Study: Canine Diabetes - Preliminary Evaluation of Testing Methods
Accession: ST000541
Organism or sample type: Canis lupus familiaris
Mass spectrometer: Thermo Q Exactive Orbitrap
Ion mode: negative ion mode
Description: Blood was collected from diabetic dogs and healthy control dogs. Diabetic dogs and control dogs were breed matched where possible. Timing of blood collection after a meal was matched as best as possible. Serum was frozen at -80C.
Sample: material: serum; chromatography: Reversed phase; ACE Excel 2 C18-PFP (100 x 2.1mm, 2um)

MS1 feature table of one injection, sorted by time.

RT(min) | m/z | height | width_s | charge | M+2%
9.90 | 229.0621 | 2.1e5 | 3 | - | -
9.90 | 313.0240 | 1.9e5 | 3 | - | -
9.90 | 268.0437 | 1.9e5 | 4 | - | -
9.90 | 241.0250 | 1.7e5 | 3 | - | -
9.90 | 319.0409 | 1.6e5 | 3 | - | -
9.90 | 207.0694 | 1.4e5 | 6 | 1 | 14
9.90 | 151.0400 | 1.0e5 | 3 | - | -
9.90 | 308.9388 | 9.0e4 | 3 | - | -
9.90 | 211.0976 | 7.9e4 | 3 | - | -
9.90 | 328.9962 | 6.0e4 | 3 | - | -
9.90 | 496.2739 | 5.4e4 | 10 | - | -
9.90 | 415.1720 | 5.3e4 | 3 | - | -
9.90 | 530.2786 | 4.0e4 | 3 | - | -
9.90 | 318.9678 | 4.0e4 | 2 | - | -
9.92 | 109.0407 | 2.9e5 | 18 | - | -
9.92 | 122.0361 | 1.9e5 | 12 | 1 | 6
9.92 | 110.0359 | 1.2e5 | 17 | - | -
9.92 | 163.0625 | 1.2e5 | 14 | - | -
9.92 | 88.0036 | 1.1e5 | 27 | - | -
9.92 | 124.0516 | 9.7e4 | 16 | - | -
9.92 | 107.0250 | 9.7e4 | 18 | - | -
9.92 | 120.0568 | 9.6e4 | 18 | - | -
9.92 | 130.0411 | 9.4e4 | 12 | - | -
9.92 | 125.0357 | 9.0e4 | 21 | - | -
9.92 | 108.0202 | 8.9e4 | 16 | - | -
9.92 | 140.0466 | 8.4e4 | 12 | - | -
9.92 | 111.0200 | 8.4e4 | 20 | - | -
9.92 | 113.0355 | 8.1e4 | 19 | - | -
9.92 | 127.0514 | 5.7e4 | 17 | - | -
9.92 | 149.0464 | 5.6e4 | 20 | - | -
9.92 | 141.0307 | 5.4e4 | 56 | - | -
9.92 | 118.0410 | 5.1e4 | 16 | - | -
9.92 | 132.0568 | 5.1e4 | 12 | - | -
9.92 | 126.0309 | 4.5e4 | 19 | - | -
9.92 | 121.0408 | 4.3e4 | 14 | - | -
9.92 | 164.0467 | 4.3e4 | 15 | - | -
9.92 | 84.0086 | 4.2e4 | 18 | - | -
9.92 | 150.0672 | 4.2e4 | 18 | - | -
9.92 | 123.0202 | 4.1e4 | 21 | - | -
9.92 | 156.9754 | 3.6e4 | 19 | - | -
9.92 | 166.0623 | 3.5e4 | 11 | - | -
9.92 | 97.0404 | 3.5e4 | 17 | - | -
9.92 | 150.0310 | 3.3e4 | 10 | - | -
9.92 | 191.0573 | 3.1e4 | 10 | - | -
9.93 | 343.2124 | 1.5e5 | 7 | 1 | -
9.93 | 580.2552 | 8.4e4 | 3 | - | -
9.93 | 674.3212 | 6.7e4 | 9 | - | -
9.95 | 209.0369 | 2.3e5 | 3 | - | -
9.95 | 336.6569 | 1.3e5 | 11 | 2 | -
9.95 | 225.0225 | 8.0e4 | 7 | - | -
9.95 | 185.0819 | 3.8e4 | 5 | - | -
9.96 | 178.0509 | 2.7e5 | 3 | - | -
9.96 | 134.0612 | 9.6e4 | 2 | - | -
9.96 | 224.0103 | 7.2e4 | 7 | - | -
9.96 | 199.0975 | 7.0e4 | 3 | - | -
9.96 | 97.0591 | 5.4e4 | 3 | - | -
9.96 | 239.0913 | 4.1e4 | 8 | - | -
9.97 | 140.0431 | 4.0e5 | 4 | - | -
9.97 | 170.8708 | 3.7e5 | 3 | - | -
9.97 | 644.2429 | 3.2e5 | 4 | 1 | -
9.97 | 172.8678 | 2.7e5 | 3 | - | -
9.97 | 572.2428 | 2.1e5 | 5 | 1 | 34
9.97 | 126.8811 | 1.9e5 | 4 | - | -
9.97 | 650.2584 | 1.6e5 | 4 | - | -
9.97 | 128.8781 | 1.4e5 | 3 | - | -
9.97 | 79.9546 | 1.1e5 | 4 | - | -
9.97 | 241.1081 | 1.1e5 | 4 | - | -
9.97 | 168.8361 | 7.5e4 | 4 | - | -
9.97 | 712.2324 | 7.1e4 | 6 | - | -
9.97 | 174.8284 | 5.4e4 | 3 | - | -
9.97 | 174.8648 | 4.9e4 | 5 | - | -
9.99 | 214.1445 | 2.5e5 | 3 | - | -
9.99 | 189.8580 | 1.9e5 | 2 | - | -
9.99 | 170.8333 | 1.3e5 | 5 | - | -
9.99 | 172.8306 | 1.1e5 | 4 | - | -
9.99 | 660.3417 | 1.1e5 | 3 | - | -
9.99 | 271.1547 | 1.1e5 | 5 | - | -
10.00 | 409.9868 | 1.1e5 | 3 | - | -
10.00 | 155.0714 | 5.2e4 | 6 | - | -
10.01 | 222.1133 | 5.0e5 | 3 | - | -
10.01 | 338.0776 | 3.8e5 | 4 | 1 | 34
10.01 | 107.0495 | 3.8e5 | 3 | - | -
10.01 | 326.1250 | 2.9e5 | 4 | - | -
10.01 | 416.0938 | 2.7e5 | 4 | - | -
10.01 | 228.1602 | 2.1e5 | 2 | - | -
10.01 | 378.0951 | 1.9e5 | 3 | - | -
10.01 | 193.0903 | 1.1e5 | 5 | - | -
10.01 | 376.1069 | 9.6e4 | 3 | - | -
10.01 | 426.0495 | 8.8e4 | 3 | - | -
10.03 | 173.1182 | 4.3e5 | 4 | 1 | -
10.03 | 478.0642 | 9.5e4 | 3 | - | -
10.03 | 241.0173 | 8.4e4 | 6 | - | -
10.03 | 239.0016 | 4.3e4 | 6 | - | -
10.04 | 211.0974 | 1.2e5 | 4 | - | -
10.04 | 498.2903 | 1.0e5 | 4 | - | -
10.04 | 243.0330 | 1.0e5 | 5 | - | -
10.05 | 232.1011 | 2.4e5 | 4 | - | -
10.05 | 347.2438 | 2.3e5 | 3 | - | -
10.05 | 207.0695 | 1.0e5 | 4 | 1 | 15
10.05 | 260.1138 | 8.1e4 | 3 | - | -
